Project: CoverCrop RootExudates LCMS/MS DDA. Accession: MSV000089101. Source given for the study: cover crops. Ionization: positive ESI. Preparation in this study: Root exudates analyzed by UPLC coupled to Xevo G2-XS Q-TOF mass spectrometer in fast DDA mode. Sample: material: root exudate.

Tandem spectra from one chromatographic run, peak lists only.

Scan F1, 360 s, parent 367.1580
107.0583	33
119.0885	28
123.1233	24
144.0758	30
146.0875	20
158.1062	46
169.0523	21
170.0803	21
179.0758	28
189.1716	22
190.0907	19
192.9543	20
199.0907	21
221.1205	46
223.1696	22
237.0759	21
240.1223	25
245.1903	27
249.1725	30
251.0984	100
263.0942	22
265.0894	26
281.1051	20
305.1548	26
324.1108	22
324.1524	20
331.1634	57
349.1855	30

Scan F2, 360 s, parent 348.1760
79.0551	8
81.0716	18
91.0567	4
107.0855	4
119.0869	5
131.0901	4
133.1004	5
195.0705	12
209.0488	4
211.0632	6
223.0977	12
223.1067	7
225.0841	6
233.0841	4
237.0832	36
238.0892	6
251.0971	100
252.0939	8
252.1041	10
261.0832	8
262.0804	4
262.0958	5
267.0710	5
280.1016	8
289.1496	5
313.1523	4
331.1592	70
332.1637	11

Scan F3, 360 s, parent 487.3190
95.0848	10
105.0701	8
107.0855	11
119.0830	10
131.0907	9
133.1031	12
145.1021	11
147.1173	10
149.0969	15
157.1039	8
169.1000	8
183.1182	9
185.1353	10
209.1382	8
275.2025	8
301.2192	15
315.2343	8
339.2340	13
355.2672	8
375.2553	8
417.2653	8
423.3208	8
433.3134	34
451.3208	78
451.3474	8
452.3206	17
469.3309	100
470.3367	34

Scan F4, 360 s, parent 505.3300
107.0865	17
109.1020	21
119.0847	20
131.0879	20
147.1160	15
161.1372	16
171.1136	24
177.1327	24
275.2006	61
275.2118	16
291.2034	15
339.2324	19
341.2493	17
355.2631	19
357.2478	39
373.2763	16
375.2506	23
375.2661	18
433.3024	20
433.3192	18
451.3211	73
452.3246	14
452.3448	20
459.3451	14
469.3277	100
470.3316	36
487.3407	81
488.3549	21

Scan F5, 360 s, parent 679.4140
235.1146	1
235.1241	2
315.1813	2
333.1942	6
351.2019	100
352.2051	23
650.1914	1

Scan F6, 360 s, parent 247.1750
77.0384	32
79.0547	42
81.0716	74
91.0525	22
91.0570	45
93.0717	100
95.0870	25
105.0716	70
109.0730	31
109.1028	59
117.0686	37
119.0861	62
121.0990	29
121.1086	33
131.0862	63
133.1006	41
135.1194	22
137.1011	22
145.1024	39
149.1028	25
151.1183	34
159.1168	29
163.1120	34
165.1256	24
186.1401	21
229.1945	27
232.1036	33
232.1157	24

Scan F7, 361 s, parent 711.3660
253.0541	1
266.0615	2
267.0679	58
268.0711	7
268.0848	2
347.1298	6
348.1334	2
365.1425	12
366.1470	3
382.1589	2
383.1516	100
384.1552	22
385.1487	3
385.1664	2

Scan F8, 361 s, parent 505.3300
91.0595	31
117.0695	28
131.0844	31
133.0999	32
135.1146	39
145.1011	47
149.1003	33
159.1170	44
221.1561	27
275.1960	70
327.2392	30
339.2394	33
357.2425	74
375.2557	77
423.3284	33
433.3071	28
441.3412	29
451.3179	100
452.3289	40
459.3583	27
469.3220	76
469.3408	88
470.3474	30
487.3268	56
487.3463	95
488.3419	62
488.3567	27
505.3295	38

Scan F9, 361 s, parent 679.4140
235.1199	3
333.1902	4
333.2016	2
351.2019	100
352.2054	23

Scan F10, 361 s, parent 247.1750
67.0604	19
77.0388	23
77.0458	30
79.0542	97
81.0727	58
91.0507	24
91.0589	36
93.0706	50
95.0827	48
95.0899	27
97.0643	24
105.0691	100
107.0873	31
109.0669	25
117.0711	63
119.0854	36
121.1010	37
121.1063	32
131.0818	28
131.0891	77
133.0995	30
135.0789	25
145.1023	49
151.1128	35
159.1178	40
229.0871	25
229.1957	83
232.1098	24

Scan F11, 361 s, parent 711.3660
267.0688	67
268.0724	6
269.0674	1
347.1321	7
348.1363	2
364.1363	2
365.1432	17
366.1438	3
382.1579	3
383.1524	100
384.1569	23
385.1570	8
479.2201	1

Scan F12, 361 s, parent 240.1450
95.0883	7
144.0814	4
157.0865	6
158.0907	4
158.0978	13
170.1002	5
182.0974	5
184.1113	12
185.1169	5
196.1065	9
196.1143	19
197.1161	7
197.1306	7
198.1302	8
209.1199	4
210.1299	100
211.1337	34
212.1461	7
224.1438	43
225.1515	56
226.1546	6
226.1658	4

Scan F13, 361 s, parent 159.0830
77.0388	8
78.0471	11
79.0533	5
89.0395	33
90.0404	6
90.0472	21
91.0578	9
91.0633	6
101.0422	5
102.0478	20
105.0734	12
115.0562	31
116.0602	6
117.0586	100
117.0685	33
128.0428	6
128.0523	24
128.0651	13
129.0588	38
129.0728	27
131.0848	13
141.0727	5
143.0725	8
143.0860	5
144.0527	17
144.0937	22
145.0536	9
145.0963	7

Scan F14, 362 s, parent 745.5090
199.0612	1
302.1081	1
367.1721	1
417.1743	1
516.8979	1
566.1973	1
580.1797	1
613.2418	1
647.8066	1
745.5182	100

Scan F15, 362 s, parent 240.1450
95.0879	5
144.0786	4
158.0972	7
158.1577	3
172.1110	3
180.0836	4
181.0739	3
184.1148	12
185.1204	5
195.1058	5
196.1114	18
196.1231	6
197.1200	11
198.1283	8
199.1427	3
210.1300	100
211.1277	11
211.1386	11
212.1407	3
224.1457	59
225.1524	44

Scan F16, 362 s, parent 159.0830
77.0441	9
78.0499	12
89.0377	24
89.0429	15
90.0468	31
91.0553	33
101.0457	12
102.0396	17
102.0472	21
102.0556	9
103.0580	14
115.0493	11
115.0590	29
116.0517	17
116.0601	13
117.0560	100
117.0633	66
119.0948	12
128.0506	45
128.0692	11
129.0609	15
129.0746	28
130.0685	17
131.0855	11
132.0748	7
144.0441	8
145.0541	28
145.0856	13

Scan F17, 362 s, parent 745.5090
70.0338	1
184.0810	1
351.2181	1
417.0565	1
473.1638	1
517.7559	1
553.3273	1
585.1597	1
586.3188	1
649.1090	1
680.9996	1
683.1803	1
695.5438	1
729.2936	1
737.5438	1
745.5178	100

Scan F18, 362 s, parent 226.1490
55.0538	13
67.0548	25
69.0706	24
77.0414	24
79.0543	76
81.0715	100
82.0651	12
83.0858	70
91.0542	45
93.0701	74
93.0755	23
94.0728	12
95.0868	86
96.0806	12
97.0653	47
97.0986	21
105.0797	13
107.0863	73
121.0963	15
121.1030	48
124.1141	18
131.0847	19
138.1291	14
156.1733	16
180.1814	19
210.1284	41
211.1291	14
211.1385	14

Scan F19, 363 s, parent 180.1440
67.0569	38
77.0383	71
79.0521	68
79.0568	68
81.0572	22
81.0683	42
82.0666	29
86.1007	16
91.0531	64
93.0715	54
94.0679	22
94.0759	18
95.0854	55
96.0806	100
96.0893	27
98.9614	16
107.0878	42
108.0814	56
110.0975	44
121.0996	30
122.0956	65
122.1027	27
123.1055	21
124.1085	19
125.0821	16
139.1154	18
140.0487	30
152.0608	28

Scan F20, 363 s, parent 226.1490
55.0531	27
67.0544	42
69.0701	36
72.0854	13
77.0396	15
79.0552	77
81.0687	79
81.0744	27
82.0689	14
83.0846	64
91.0507	19
91.0566	38
93.0717	96
95.0855	100
95.0900	36
97.0674	27
97.0997	13
100.0767	15
105.0720	23
107.0855	87
111.0780	18
111.0847	15
119.0873	15
121.1005	38
121.1085	15
131.0862	38
156.1760	23
211.1364	47

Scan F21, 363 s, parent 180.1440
67.0547	34
67.0581	20
77.0373	33
77.0428	32
79.0565	73
81.0717	28
81.0768	21
91.0550	100
93.0688	84
93.0770	15
94.0656	26
95.0895	50
96.0752	30
96.0839	84
105.0754	20
107.0880	53
108.0825	35
109.0900	16
110.1001	33
121.0984	23
121.1083	35
122.0939	36
122.1019	70
138.1318	19
140.0520	13
151.1408	14
152.0587	19
153.0611	13

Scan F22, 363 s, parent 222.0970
165.0682	5
191.0720	4
192.0785	3
206.0957	15
206.1094	3
207.1040	100
208.1099	8
220.1156	4

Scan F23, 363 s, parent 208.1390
67.0522	4
67.0557	3
77.0419	6
79.0615	4
84.9601	100
91.0557	15
91.0596	7
95.0843	7
96.0856	3
97.0688	6
100.9583	5
105.0730	8
107.0922	3
116.0768	5
117.0576	3
122.0405	7
138.0550	4
139.0516	5
139.0622	4
140.0489	4
167.1182	3
177.0271	4
177.0842	7
181.0911	3
190.0737	13
192.0820	3
194.0989	9
206.0925	4

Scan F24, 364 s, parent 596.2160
89.0588	8
89.0637	4
133.0862	5
149.0235	100
150.0281	6
177.1151	2
193.0486	13
193.0568	4
237.0756	15
238.0746	1
281.1020	34
282.1130	3
325.1291	4
473.1455	45
474.1496	9

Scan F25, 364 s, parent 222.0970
165.0706	5
166.0779	5
192.0798	2
206.0964	16
207.1044	100
208.1085	10
220.1133	4

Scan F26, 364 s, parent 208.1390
79.0537	3
81.0692	4
84.9613	100
92.0626	3
108.0993	5
119.0469	2
120.9968	2
121.0355	4
122.0336	2
123.0681	2
132.0468	2
133.0233	2
134.0656	2
138.0649	4
142.0771	2
148.0800	2
152.1124	3
152.1220	3
153.0704	5
163.0453	3
165.0921	3
166.0760	6
174.1256	2
178.0602	4
181.0863	3
192.0776	3
192.0875	4
194.0957	5

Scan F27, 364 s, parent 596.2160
89.0592	8
89.0650	4
133.0868	4
149.0234	100
150.0274	5
160.0786	1
177.1138	2
193.0505	10
237.0773	9
281.1032	25
282.1055	3
325.1295	2
450.1497	1
473.1452	44
474.1470	6

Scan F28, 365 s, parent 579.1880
89.0626	10
133.0854	3
149.0246	100
160.0746	6
163.0516	4
193.0471	12
193.0559	9
193.0659	13
227.1783	3
232.0959	3
237.0738	9
279.1463	4
281.1017	24
281.1151	14
284.1196	4
421.8175	4
444.1834	3
473.1367	6
473.1517	17
497.7469	11
536.3053	4
543.3612	4
543.7434	3
561.2890	4
561.4252	4
562.3832	4
563.3547	3
570.4304	3

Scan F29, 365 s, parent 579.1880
89.0618	6
114.0937	8
149.0247	100
167.1243	7
185.0733	6
193.0509	31
194.0611	6
207.0740	12
228.1676	10
237.0785	18
261.1682	6
263.9666	6
269.1923	5
281.1006	22
282.1063	9
355.1629	5
359.2796	5
375.1472	6
386.1480	6
394.2946	9
417.3664	5
473.1419	13
506.3108	7
506.8757	7
513.8634	7
546.1055	6
562.1624	5
562.2056	6

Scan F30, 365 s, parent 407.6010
69.0763	11
97.0621	11
112.1111	11
112.1177	15
114.0923	100
117.1444	12
119.0893	17
148.1237	20
155.1350	16
160.0745	28
160.0829	10
164.1451	12
196.1704	21
201.1125	11
210.1254	41
210.1390	31
210.1497	15
213.1949	15
220.1852	18
228.1595	12
321.1584	11
322.2591	13
326.2767	18
327.1433	11
333.2849	23
349.2030	17
363.2217	14
367.1807	21

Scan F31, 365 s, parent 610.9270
114.0920	76
132.1019	18
210.1534	27
228.1601	100
309.2722	35
341.2536	50
381.8011	18
453.8377	30
466.3732	18
481.8558	34
481.8741	18
482.3668	60
488.3723	17
529.4091	33
529.9087	21
538.4086	53
538.9131	32
539.4215	20
545.3963	20
545.9029	24
549.4044	18
593.4446	28
601.9404	29
602.4426	33
602.5383	18
602.9475	22
604.4883	24
610.9335	69

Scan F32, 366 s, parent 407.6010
100.1112	23
112.0869	14
112.1148	22
114.0889	92
114.0967	100
115.0974	21
155.1342	17
160.0752	16
162.1255	19
189.0578	11
196.1726	32
209.1657	13
210.1292	35
210.1496	15
211.1570	14
213.1949	37
213.2091	17
223.1015	12
226.0763	25
226.1899	16
227.1734	19
228.1603	23
247.2147	18
277.2275	15
325.2401	21
350.1451	11
367.1724	12
367.1859	15

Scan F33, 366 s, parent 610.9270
114.0877	22
114.0948	16
210.1499	27
228.1598	34
268.2167	16
389.8159	20
416.3254	26
435.3283	21
453.8430	30
454.3393	28
454.3525	20
472.8615	21
473.3582	20
481.8667	29
488.8521	27
509.3972	17
509.4174	18
510.3927	23
538.4050	57
538.4254	20
538.9095	53
539.4048	20
545.3972	51
552.2572	16
601.9378	100
602.4450	76
602.4628	34
602.9425	32

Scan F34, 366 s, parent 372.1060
130.0674	9
131.0693	1
168.0677	2
168.0774	2
181.0801	4
230.1024	1
244.0995	2
269.1082	2
273.1231	1
281.1206	2
282.1097	2
290.1231	1
294.1056	9
295.1114	82
296.1173	47
297.1263	100
298.1300	12
298.1457	2
307.7352	1
322.0928	2
322.1086	3
323.1038	14
323.1186	4
324.1108	1
326.1304	5
331.1682	1
341.0930	1
341.1175	7

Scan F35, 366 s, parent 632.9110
301.1936	84
326.7889	95
342.2351	83
459.1559	91
544.7523	84
568.9106	100
623.4482	98

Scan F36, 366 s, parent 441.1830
70.0646	9
83.0878	4
112.1117	100
112.1186	19
114.0914	10
135.0842	4
149.0389	8
160.0829	4
167.1799	4
193.0500	6
197.0762	5
210.1824	4
211.0906	6
216.0674	4
223.1469	4
251.0948	6
261.1630	4
277.2235	6
285.1357	4
319.1500	4
321.0975	5
323.1873	4
324.1623	4
358.1075	10
359.1599	4
359.2003	4
398.1792	5
423.2140	5

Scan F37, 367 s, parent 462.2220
81.0749	9
98.0966	5
114.0903	10
114.0970	6
154.0878	5
160.0764	6
165.0949	5
188.0764	7
196.1852	10
201.2022	6
207.0631	6
227.0488	8
229.0577	6
233.1597	8
259.1249	10
268.2328	6
315.1188	6
315.1983	10
326.2858	9
333.2048	100
334.2079	21
338.2289	10
399.2532	7
421.2015	4
426.2382	4
431.1412	5
445.2977	4
462.2192	6

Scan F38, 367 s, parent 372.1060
109.1049	2
117.0641	3
130.0691	6
197.1027	2
209.0715	3
216.0827	2
232.1751	2
261.1865	2
269.1138	3
282.1031	3
293.7992	3
294.0990	4
294.1113	9
295.1118	90
296.1185	59
297.1264	100
298.1281	20
298.1466	4
311.0998	3
311.1145	3
322.0916	7
322.1046	17
323.1045	32
323.1248	5
324.1102	6
326.1374	8
331.1620	3
341.1147	8

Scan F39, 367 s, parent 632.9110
171.0622	73
278.1858	62
300.1574	100
338.2148	70
425.3323	71
534.5593	74
569.9112	69
581.4059	68

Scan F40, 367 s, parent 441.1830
70.0667	12
83.0921	5
108.0912	5
112.0855	12
112.1140	100
114.0907	8
117.1343	5
126.0678	7
129.0561	5
135.0826	5
145.0547	6
149.0270	7
158.1170	7
158.1244	8
160.0738	9
197.0777	8
207.0719	7
210.1520	8
213.1045	5
251.0913	10
251.1047	11
261.1879	5
283.1565	5
283.1748	5
354.1871	8
413.1689	5
423.2000	6
423.2752	7

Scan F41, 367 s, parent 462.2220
110.0637	7
114.0902	28
130.0619	7
152.0359	13
172.1651	7
184.0832	12
209.0772	5
223.0576	6
232.8102	6
250.1626	6
260.1697	23
274.1111	6
277.1030	6
279.1054	6
304.1799	5
307.1224	10
316.1982	9
325.1911	10
329.0905	5
333.2056	100
334.2025	17
334.2226	15
335.2260	8
351.2144	9
370.2477	8
403.1912	8
431.1678	6
432.1658	12

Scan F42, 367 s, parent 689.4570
160.0760	100
183.1095	38
287.1439	45
314.1531	41
363.1778	39
370.2439	46
418.1694	43
461.2269	47
469.8094	30
527.0298	45
556.2186	34
646.3494	34
650.2731	34
658.2758	30
673.2142	50

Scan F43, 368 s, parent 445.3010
100.1123	18
114.0893	100
114.0961	40
114.1132	13
143.0824	13
148.1203	27
155.1301	13
160.0751	15
192.9940	12
209.1668	36
210.1492	13
212.1808	15
213.1969	37
213.2045	15
220.1760	18
228.1551	26
245.1907	15
251.0873	14
266.2398	13
268.2127	18
284.0324	13
309.2526	15
324.7010	15
331.2498	17
346.0606	25
404.1658	13
427.2036	16
428.1465	13

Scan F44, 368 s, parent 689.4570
160.0757	47
169.0812	42
453.2369	90
455.2509	49
539.8073	44
591.2710	62
594.4219	100
628.2902	43
628.3136	43

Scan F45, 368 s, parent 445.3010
84.0495	10
92.0386	7
100.1156	10
106.0789	9
111.0457	9
114.0915	100
114.1013	17
123.0834	9
155.1361	11
164.1422	8
196.1615	9
209.1677	15
209.1791	8
210.1608	14
245.1855	7
267.7228	9
268.2149	21
268.7151	8
277.1049	8
317.2478	7
324.7528	16
340.2556	7
361.3053	10
379.3054	9
387.3064	8
417.0282	11
428.2875	8
440.3674	11

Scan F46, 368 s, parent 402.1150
198.0534	71
199.0577	3
227.0459	3
242.0667	100
243.0719	11
243.0844	3

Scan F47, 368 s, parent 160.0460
76.0322	2
78.0501	4
89.0382	15
90.0471	20
91.0509	2
101.0400	8
102.0435	7
102.0501	12
103.0433	2
103.0521	4
103.0588	3
104.0531	2
115.0492	2
116.0484	2
116.0563	3
117.0577	100
118.0650	8
121.0663	1
128.0516	17
129.0578	23
129.0648	6
130.0639	2
130.0700	2
132.0813	2
142.0626	1
144.0462	6
145.0513	14
145.0577	6

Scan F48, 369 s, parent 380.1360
117.0562	10
117.0667	2
118.0644	1
128.0503	10
129.0610	2
145.0525	30
146.0588	2
160.0758	100
161.0805	6
175.0625	2
175.0741	1
176.0717	1
220.0867	2
303.1157	2

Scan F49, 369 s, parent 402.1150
198.0529	54
199.0581	4
227.0399	2
242.0659	100
243.0712	12
243.0854	2
272.0984	3

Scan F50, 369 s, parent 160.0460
75.0276	1
77.0385	2
89.0390	16
90.0461	22
101.0400	4
102.0452	12
102.0511	9
102.0553	5
103.0486	2
103.0549	1
104.0514	1
105.0668	1
105.0735	2
116.0462	2
116.0514	6
117.0579	100
118.0660	4
128.0496	14
129.0578	21
130.0567	2
130.0678	1
130.0749	1
132.0833	2
144.0446	3
144.0552	1
145.0531	19
145.0858	1

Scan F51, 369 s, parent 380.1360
117.0578	12
128.0497	9
129.0566	3
130.0666	1
145.0529	33
160.0759	100
161.0758	3
161.0824	2
175.0607	2
303.1122	1
